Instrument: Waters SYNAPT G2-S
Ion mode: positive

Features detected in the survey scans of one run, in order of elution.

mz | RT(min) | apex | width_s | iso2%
875.149 | 7.09 | 3.0e2 | 7 | -
508.004 | 7.10 | 2.4e2 | 2 | -
874.163 | 7.10 | 3.5e2 | 2 | -
481.253 | 7.10 | 2.2e2 | 2 | -
366.137 | 7.10 | 1.3e2 | 2 | -
503.299 | 7.11 | 2.3e2 | 5 | -
197.127 | 7.11 | 2.0e2 | 2 | -
157.043 | 7.11 | 1.5e2 | 2 | -
446.062 | 7.11 | 3.4e2 | 4 | -
158.011 | 7.11 | 1.8e2 | 2 | -
441.208 | 7.12 | 1.9e2 | 2 | -
199.181 | 7.12 | 2.8e2 | 2 | -
523.124 | 7.12 | 2.0e2 | 5 | -
214.953 | 7.13 | 3.4e2 | 3 | -
425.148 | 7.13 | 1.8e2 | 3 | -
139.122 | 7.13 | 1.8e2 | 2 | -
427.594 | 7.14 | 3.0e2 | 2 | -
345.179 | 7.14 | 5.5e2 | 1 | -
432.277 | 7.14 | 1.5e2 | 5 | -
770.125 | 7.15 | 2.0e2 | 1 | -
172.942 | 7.15 | 1.6e2 | 3 | -
98.961 | 7.15 | 2.2e2 | 1 | -
854.168 | 7.16 | 4.0e2 | 2 | -
429.034 | 7.16 | 2.5e2 | 8 | -
854.178 | 7.16 | 2.4e2 | 5 | -
157.973 | 7.16 | 1.8e2 | 2 | -
182.189 | 7.17 | 3.7e2 | 3 | -
341.090 | 7.17 | 3.3e2 | 5 | -
126.021 | 7.17 | 1.6e2 | 1 | -
525.281 | 7.17 | 1.4e2 | 2 | -
345.080 | 7.17 | 2.9e2 | 3 | -
128.953 | 7.18 | 3.0e2 | 3 | -
521.328 | 7.18 | 1.9e2 | 3 | -
275.045 | 7.19 | 2.4e2 | 5 | -
689.150 | 7.19 | 2.3e2 | 2 | -
214.952 | 7.19 | 2.5e2 | 5 | -
139.122 | 7.19 | 1.3e2 | 3 | -
183.111 | 7.19 | 3.2e2 | 3 | -
794.192 | 7.19 | 2.3e2 | 2 | -
199.179 | 7.20 | 2.7e2 | 3 | -
405.580 | 7.20 | 2.4e2 | 3 | -
770.118 | 7.20 | 1.8e2 | 3 | -
509.002 | 7.20 | 1.4e2 | 2 | -
195.121 | 7.20 | 1.3e2 | 3 | -
348.064 | 7.20 | 4.9e2 | 3 | -
202.106 | 7.20 | 4.4e2 | 2 | -
774.211 | 7.20 | 1.9e2 | 4 | -
167.092 | 7.20 | 1.5e2 | 6 | -
164.126 | 7.21 | 1.2e2 | 3 | -
521.334 | 7.22 | 1.5e2 | 2 | -
459.276 | 7.22 | 2.4e2 | 4 | -
158.011 | 7.22 | 2.2e2 | 5 | -
476.299 | 7.22 | 4.1e2 | 1 | -
150.111 | 7.22 | 3.5e2 | 3 | -
427.591 | 7.23 | 3.1e2 | 2 | -
125.025 | 7.23 | 2.1e2 | 6 | -
181.129 | 7.23 | 5.6e2 | 4 | -
507.992 | 7.23 | 2.9e2 | 5 | -
99.978 | 7.23 | 1.6e2 | 2 | -
565.358 | 7.24 | 3.5e2 | 1 | -
240.985 | 7.24 | 1.3e2 | 4 | -
140.001 | 7.24 | 5.3e2 | 10 | -
187.144 | 7.24 | 1.8e2 | 1 | -
149.024 | 7.24 | 1.4e2 | 2 | -
874.155 | 7.24 | 2.3e2 | 3 | -
385.062 | 7.25 | 4.8e2 | 2 | -
427.087 | 7.25 | 3.2e2 | 5 | -
202.105 | 7.25 | 3.2e2 | 4 | -
301.072 | 7.25 | 1.6e2 | 3 | -
386.610 | 7.25 | 2.7e2 | 5 | -
252.155 | 7.25 | 2.9e2 | 4 | -
445.557 | 7.25 | 2.5e2 | 4 | -
425.146 | 7.25 | 1.8e2 | 4 | -
142.034 | 7.25 | 1.7e2 | 3 | -
427.091 | 7.26 | 3.9e2 | 4 | -
794.190 | 7.26 | 1.9e2 | 3 | -
139.050 | 7.26 | 1.9e2 | 3 | -
187.141 | 7.26 | 1.5e2 | 5 | -
338.963 | 7.28 | 1.4e2 | 3 | -
150.112 | 7.29 | 3.3e2 | 2 | -
150.110 | 7.30 | 4.8e2 | 1 | -
243.117 | 7.30 | 1.4e2 | 3 | -
609.381 | 7.31 | 3.0e2 | 4 | -
445.563 | 7.31 | 2.2e2 | 2 | -
128.953 | 7.31 | 2.8e2 | 4 | -
149.022 | 7.31 | 2.0e2 | 9 | -
341.088 | 7.31 | 1.6e2 | 5 | -
256.964 | 7.32 | 4.7e2 | 1 | -
853.182 | 7.32 | 1.9e2 | 1 | -
270.215 | 7.32 | 1.5e2 | 2 | -
385.062 | 7.32 | 4.3e2 | 4 | -
154.121 | 7.32 | 1.4e2 | 1 | -
187.143 | 7.32 | 2.0e2 | 3 | -
102.968 | 7.32 | 2.0e2 | 2 | -
348.066 | 7.32 | 1.6e2 | 2 | -
129.103 | 7.32 | 1.5e2 | 2 | -
433.598 | 7.32 | 1.4e2 | 2 | -
158.011 | 7.33 | 1.6e2 | 1 | -
199.180 | 7.33 | 2.1e2 | 1 | -
261.122 | 7.34 | 2.6e2 | 2 | -
153.079 | 7.34 | 5.6e2 | 2 | -
177.126 | 7.34 | 2.2e2 | 3 | -
172.942 | 7.34 | 2.0e2 | 3 | -
219.055 | 7.34 | 1.7e2 | 3 | -
281.098 | 7.35 | 2.9e2 | 2 | -
195.120 | 7.35 | 1.2e2 | 2 | -
362.249 | 7.36 | 1.4e2 | 1 | -
111.091 | 7.36 | 3.2e2 | 2 | -
136.074 | 7.36 | 1.8e2 | 2 | -
240.986 | 7.36 | 1.7e2 | 3 | -
565.359 | 7.36 | 1.5e2 | 1 | -
561.205 | 7.36 | 1.4e2 | 1 | -
99.979 | 7.37 | 1.9e2 | 5 | -
866.192 | 7.37 | 1.2e2 | 2 | -
82.998 | 7.38 | 5.4e2 | 2 | -
365.101 | 7.38 | 1.2e2 | 2 | -
214.955 | 7.38 | 3.1e2 | 2 | -
769.116 | 7.38 | 2.6e2 | 6 | -
688.149 | 7.38 | 2.5e2 | 2 | -
187.141 | 7.38 | 2.1e2 | 1 | -
167.093 | 7.38 | 1.8e2 | 2 | -
564.355 | 7.39 | 3.2e2 | 3 | -
149.023 | 7.39 | 2.4e2 | 2 | -
366.269 | 7.39 | 1.6e2 | 2 | -
170.095 | 7.39 | 1.5e2 | 3 | -
136.069 | 7.39 | 1.3e2 | 2 | -
132.100 | 7.39 | 1.3e2 | 2 | -
772.203 | 7.39 | 4.3e2 | 3 | -
653.406 | 7.39 | 2.8e2 | 2 | -
139.123 | 7.39 | 2.3e2 | 2 | -
455.224 | 7.39 | 2.0e2 | 2 | -
85.065 | 7.39 | 1.9e2 | 2 | -
183.111 | 7.40 | 3.7e2 | 2 | -
199.177 | 7.40 | 1.6e2 | 1 | -
102.969 | 7.40 | 1.4e2 | 1 | -
128.953 | 7.40 | 2.6e2 | 3 | -
182.191 | 7.40 | 3.0e2 | 1 | -
125.025 | 7.40 | 1.9e2 | 2 | -
413.263 | 7.40 | 1.4e2 | 1 | -
768.127 | 7.41 | 3.4e2 | 2 | -
608.386 | 7.41 | 3.0e2 | 3 | -
158.011 | 7.41 | 2.0e2 | 2 | -
768.107 | 7.41 | 5.6e2 | 2 | -
214.952 | 7.41 | 2.9e2 | 5 | -
99.979 | 7.41 | 1.7e2 | 2 | -
181.128 | 7.42 | 1.8e2 | 1 | -
652.405 | 7.42 | 5.0e2 | 5 | -
341.092 | 7.42 | 2.3e2 | 2 | -
772.207 | 7.43 | 4.7e2 | 2 | -
853.179 | 7.43 | 2.1e2 | 3 | -
172.944 | 7.43 | 1.9e2 | 2 | -
345.184 | 7.43 | 1.9e2 | 1 | -
561.205 | 7.43 | 1.8e2 | 1 | -
415.228 | 7.43 | 1.7e2 | 3 | -
139.122 | 7.43 | 1.5e2 | 2 | -
170.127 | 7.43 | 3.2e2 | 3 | -
427.094 | 7.44 | 2.3e2 | 2 | -
348.066 | 7.44 | 2.2e2 | 2 | -
59.060 | 7.44 | 2.5e2 | 2 | -
773.208 | 7.44 | 2.3e2 | 4 | -
455.221 | 7.44 | 4.3e2 | 3 | -
199.178 | 7.45 | 2.4e2 | 2 | -
167.093 | 7.45 | 2.3e2 | 4 | -
504.295 | 7.45 | 1.6e2 | 2 | -
564.364 | 7.45 | 1.3e2 | 1 | -
759.225 | 7.45 | 1.3e2 | 2 | -
126.021 | 7.45 | 1.2e2 | 3 | -
445.560 | 7.46 | 2.2e2 | 2 | -
608.376 | 7.46 | 3.9e2 | 4 | -
202.106 | 7.46 | 2.1e2 | 2 | -
376.264 | 7.46 | 1.3e2 | 2 | -
339.176 | 7.47 | 2.5e2 | 2 | -
769.124 | 7.47 | 1.4e2 | 2 | -
124.024 | 7.47 | 4.5e2 | 2 | -
365.100 | 7.47 | 1.8e2 | 3 | -
195.119 | 7.47 | 1.6e2 | 4 | -
565.354 | 7.47 | 1.3e2 | 2 | -
426.602 | 7.51 | 5.5e2 | 3 | -
261.129 | 7.51 | 2.3e2 | 5 | -
696.447 | 7.51 | 3.8e2 | 5 | -
561.224 | 7.51 | 1.8e2 | 2 | -
455.233 | 7.51 | 1.7e2 | 3 | -
564.369 | 7.51 | 3.6e2 | 4 | -
256.970 | 7.53 | 5.3e2 | 5 | -
261.134 | 7.53 | 2.3e2 | 2 | -
226.198 | 7.53 | 1.9e2 | 2 | -
150.116 | 7.53 | 3.6e2 | 4 | -
755.139 | 7.53 | 2.8e2 | 1 | -
769.149 | 7.53 | 2.1e2 | 2 | -
504.306 | 7.53 | 1.5e2 | 2 | -
852.195 | 7.54 | 4.3e2 | 5 | -
256.969 | 7.54 | 4.3e2 | 2 | -
1006.847 | 7.54 | 3.8e2 | 2 | -
217.112 | 7.54 | 1.4e2 | 1 | -
1006.512 | 7.54 | 4.6e2 | 2 | -
428.050 | 7.54 | 3.8e2 | 2 | -
652.423 | 7.54 | 3.5e2 | 3 | -
161.102 | 7.55 | 2.2e2 | 2 | -
125.030 | 7.55 | 2.0e2 | 3 | -
240.992 | 7.55 | 1.6e2 | 2 | -
